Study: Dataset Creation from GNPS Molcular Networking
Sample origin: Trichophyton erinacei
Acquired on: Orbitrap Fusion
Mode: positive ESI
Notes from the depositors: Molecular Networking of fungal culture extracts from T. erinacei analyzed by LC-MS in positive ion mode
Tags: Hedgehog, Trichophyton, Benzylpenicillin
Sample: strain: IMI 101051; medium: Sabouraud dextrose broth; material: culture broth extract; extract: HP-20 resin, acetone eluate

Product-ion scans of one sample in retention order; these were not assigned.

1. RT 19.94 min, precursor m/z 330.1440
106.0751:3 131.0180:5 145.0090:3 156.0531:15 159.0050:5 173.1811:3 183.1611:13 197.1731:9 199.1301:3 201.1351:100 202.1891:6 225.1351:17 226.0980:3 234.0370:6 243.1670:3 284.1261:5 285.0741:2 288.2161:5 302.0800:3 311.2501:3 312.1320:16 313.0970:4

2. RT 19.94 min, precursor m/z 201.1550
78.9351:3 107.0811:8 117.0270:7 119.0191:4 128.9661:4 131.0951:25 133.0341:5 141.1431:3 145.0441:27 146.0321:4 155.1180:4 157.1351:5 159.0821:100 160.0471:11 171.9910:3 173.0811:25 174.0151:2 183.1231:11 184.0821:2

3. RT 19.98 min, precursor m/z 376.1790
263.1300:9 291.0561:100 292.0430:22 308.0520:11 309.0741:13 310.0191:3 358.1920:7

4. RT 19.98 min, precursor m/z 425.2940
144.0460:6 165.1720:13 178.1250:7 187.0671:14 189.0980:8 225.1961:7 227.0620:7 233.1081:15 241.2590:6 263.0391:8 272.9240:5 277.1421:10 279.2071:11 284.2241:5 287.0261:8 297.1650:9 301.1230:6 319.0921:9 327.1950:7 328.4030:9 338.2251:5 341.2000:7 364.2231:13 369.1391:8 378.1701:11 379.0910:8 380.1641:26 381.2330:6 383.2721:6 389.3521:22 396.2681:15 397.1570:23 398.0981:22 406.2301:31 407.3000:100 408.2601:49

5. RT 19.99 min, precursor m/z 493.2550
249.1440:4 421.3181:6 439.3770:38 440.1521:2 456.6521:5 457.3520:100 458.3271:2 475.3040:98 476.2410:6

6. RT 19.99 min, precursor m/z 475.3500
249.2130:7 299.2151:2 353.2650:3 371.3781:6 421.3530:11 439.3391:54 440.3881:5 456.2780:4 457.3421:100 458.3110:13

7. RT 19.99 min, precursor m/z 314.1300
167.0641:100 168.0441:10 185.0741:15 186.0711:3 195.1601:89 196.1001:13 213.1211:13 214.0921:2 223.1460:48 224.0690:7 258.0951:4 271.1411:3 287.1461:5 296.1360:91 297.1021:33 298.0271:4

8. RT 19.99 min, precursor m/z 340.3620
102.0941:31 133.1530:6 172.9770:6 175.0441:5 199.2081:6 201.1710:5 203.1740:5 217.2610:4 221.1521:3 223.0241:4 227.0401:3 241.0900:4 255.2660:6 257.1570:3 258.2420:4 268.1390:4 270.2300:4 276.0610:3 280.0350:4 281.0800:5 285.0881:6 295.0171:15 296.3521:12 297.2421:6 298.0350:4 299.0440:5 303.8500:3 310.1090:9 311.1660:9 312.2141:45 313.1100:23 322.2560:29 323.1701:49 325.0310:6 331.1521:3 340.3571:100

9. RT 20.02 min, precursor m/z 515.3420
190.1760:2 194.2011:7 205.1070:3 210.0881:2 221.1430:3 292.1600:3 305.2480:8 315.9740:2 327.2260:8 331.2501:9 333.0360:5 344.2260:4 345.1741:18 346.2400:8 357.0460:2 359.2520:2 381.0800:4 400.4520:3 409.3141:6 410.3730:3 427.3660:4 429.1521:2 455.4880:3 457.2090:8 468.0191:3 470.4160:2 472.3020:4 480.2810:2 485.3841:6 486.2171:11 496.4160:8 497.3260:100 498.3060:58 499.5880:3 505.6880:4 507.4010:5

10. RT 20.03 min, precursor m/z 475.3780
287.2171:3 305.2610:2 335.2701:2 353.2050:5 371.3071:9 372.2941:2 389.2780:5 421.3311:14 422.3340:3 439.3081:43 440.3351:12 456.5461:3 457.3640:100 458.3160:18

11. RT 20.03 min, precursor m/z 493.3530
421.3480:5 439.3200:19 456.5201:6 457.3240:39 458.3371:2 474.4241:6 475.3210:100 476.2151:4

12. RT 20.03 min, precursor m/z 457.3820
155.1830:2 163.1951:3 211.1310:3 213.1200:3 244.9941:3 249.1651:8 275.1390:2 281.3070:5 283.2171:2 285.1441:3 287.1941:3 299.2031:2 315.2660:3 317.3181:3 341.1481:3 353.2341:5 359.2641:4 371.2941:28 372.1750:4 403.4001:6 421.3511:27 422.3470:8 439.3611:100 440.4090:29

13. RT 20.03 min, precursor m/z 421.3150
159.1080:7 171.0210:8 185.0720:8 199.1050:10 201.1381:6 211.1651:8 215.2460:6 227.1110:9 239.1371:13 251.2221:7 253.2240:12 255.1890:10 267.1830:11 279.2141:10 281.1691:24 283.1460:6 285.1341:7 293.1671:10 295.1671:9 311.2391:8 319.2021:8 325.1390:7 335.2391:40 336.3321:6 339.3251:7 347.3340:7 351.1781:6 361.2350:6 365.2161:13 366.2851:8 375.2531:18 379.3091:10 393.2031:11 394.0630:6 403.3081:100 404.3040:8

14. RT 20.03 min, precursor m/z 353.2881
108.9020:6 119.0341:7 127.0731:23 145.0170:16 155.0760:8 157.1160:16 169.2101:11 171.0490:23 179.1260:6 187.1521:22 189.2201:14 197.1160:26 199.1000:10 200.1330:11 207.0321:8 213.1760:30 221.1900:5 222.9990:12 224.1400:12 228.1251:10 241.0000:7 255.0580:8 267.1840:96 268.1071:36 271.0531:11 275.0100:7 279.1150:9 283.0600:8 293.1821:18 296.1581:11 297.1490:10 306.1561:35 307.3241:9 324.1011:14 325.1641:27 335.2761:100

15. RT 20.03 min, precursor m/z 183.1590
70.0671:7 127.0791:14 138.1101:100 139.1211:6 155.1301:99 156.1241:7

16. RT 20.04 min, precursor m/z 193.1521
67.9541:2 70.0561:23 71.0150:4 80.9830:3 83.0721:3 87.0900:13 93.0990:4 107.0801:25 109.0040:4 119.0200:8 121.1141:16 133.1621:13 135.0761:11 137.0731:7 138.0791:6 147.1331:4 149.1010:6 149.9851:4 151.0451:14 152.1251:13 164.0281:13 165.1061:29 166.1301:24 167.0580:3 175.1291:100 175.9561:3 179.0521:5 189.0801:4

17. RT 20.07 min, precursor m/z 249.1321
91.0200:2 105.0661:12 115.0790:6 133.0650:7 143.0421:24 161.0971:2 171.0911:11 172.0841:3 181.9741:3 189.1401:6 191.9920:3 193.0820:6 203.1621:5 205.2481:2 208.0800:2 213.1461:2 220.1121:21 221.1541:100 222.0351:22 230.2341:9 231.1521:18 232.0290:13

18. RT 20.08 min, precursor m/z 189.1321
117.1151:12 133.0551:26 143.0471:26 145.0610:5 161.0391:100 162.0311:12

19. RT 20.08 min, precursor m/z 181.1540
68.0200:5 86.1071:65 113.1161:12 136.1000:9 153.1321:100 154.1171:8 164.0571:3 164.9931:3 166.0340:4

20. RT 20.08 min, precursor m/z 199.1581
67.9011:7 79.9800:2 86.0701:100 136.1231:58 137.1380:5 143.0551:13 153.1031:43 154.1271:26 155.0571:3 156.0840:2 157.0591:4 171.1001:34 172.1070:7 181.1130:22 182.1230:3

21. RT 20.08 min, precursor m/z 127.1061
70.0100:15 70.9580:3 82.0701:37 98.0301:5 99.0741:100 100.0031:5

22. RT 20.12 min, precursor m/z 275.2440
109.1141:5 127.1280:3 135.1691:7 147.0450:4 159.1801:3 161.1601:4 173.0941:7 177.0950:3 187.1121:13 189.1521:24 191.2000:2 193.1621:3 201.1831:6 203.1881:14 215.2281:8 219.1540:3 229.2791:2 247.1651:3 257.2410:100 258.1040:11

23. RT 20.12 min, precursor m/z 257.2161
81.1151:3 95.1121:7 105.1380:3 107.1421:6 109.1360:4 116.9751:3 119.0521:10 121.1480:7 123.0621:5 131.1350:7 133.1301:15 135.1151:18 145.0631:22 147.1491:18 148.0980:3 149.1311:17 159.1291:31 161.1441:26 162.1641:2 163.0490:8 173.1201:56 175.1891:27 187.1721:100 188.1601:2 189.2191:3 199.0020:2 201.1970:79 202.1571:4 214.2451:7 215.2200:59 216.0901:7 228.1591:7 229.2210:21 242.2511:2

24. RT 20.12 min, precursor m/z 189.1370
81.0520:8 105.0451:10 107.0890:8 119.1021:100 133.1460:52 145.0121:2 147.1061:34 160.1151:2 161.0571:31 162.1040:3

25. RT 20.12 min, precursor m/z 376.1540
263.0590:6 291.0800:100 292.0760:17 308.0491:10 309.0861:12 358.1410:6 359.2381:2

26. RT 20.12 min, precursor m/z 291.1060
263.0521:100 263.9661:13 281.0981:20 282.1331:3

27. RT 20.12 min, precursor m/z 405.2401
246.0991:2 247.1161:100 248.0351:20 251.1080:2 265.1750:3 267.8511:3 275.0791:6 278.2480:3 279.3401:2 288.9590:2 290.0531:5 291.0941:6 291.8560:4 306.1810:4 313.1711:3 319.2380:4 321.1280:3 329.1691:2 331.1870:2 335.1870:3 345.2771:4 347.3111:2 348.2201:2 349.0781:3 358.2780:6 359.2641:9 361.2600:5 362.2371:7 363.4171:3 368.2570:5 369.2361:2 376.2170:5 377.2371:6 386.3210:7 387.3781:29

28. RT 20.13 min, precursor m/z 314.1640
167.0381:100 168.0271:14 185.1471:18 186.0610:3 195.0931:100 196.0350:12 213.1101:16 214.1081:2 223.1131:49 224.0340:6 258.0981:3 271.0811:6 285.0781:2 287.0821:6 295.2780:2 296.1391:97 297.1530:39

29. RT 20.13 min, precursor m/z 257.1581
83.0990:2 93.1081:4 95.0041:10 105.1281:4 109.0830:9 121.1100:10 123.1021:7 131.1100:8 133.1041:18 135.1241:13 145.1101:20 147.0921:20 149.1311:13 159.0941:31 161.1551:30 163.1201:13 173.0981:46 175.1221:29 177.1741:4 187.1371:100 187.9590:6 189.1691:5 199.1790:4 201.1141:81 201.8661:8 212.0361:2 213.2701:5 214.1630:10 215.2131:65 216.1191:4 228.2131:10 229.1790:28 230.1361:4 239.1351:6 242.1211:5 243.1851:3

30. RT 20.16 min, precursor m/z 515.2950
167.0451:2 192.1840:2 209.1400:3 243.1920:2 259.1580:2 276.0100:3 278.2540:3 286.9960:3 293.0810:2 310.8830:3 315.0710:3 328.1680:2 331.3671:4 343.4091:6 347.2470:8 355.1260:2 361.2440:24 373.3590:2 397.0921:4 409.2260:5 410.3280:7 427.1750:5 429.0710:2 444.0080:4 453.1530:4 466.3101:3 469.3360:3 472.1630:2 479.2820:2 487.2080:6 488.3481:4 496.2290:2 497.3550:100 498.2751:58 499.2521:9
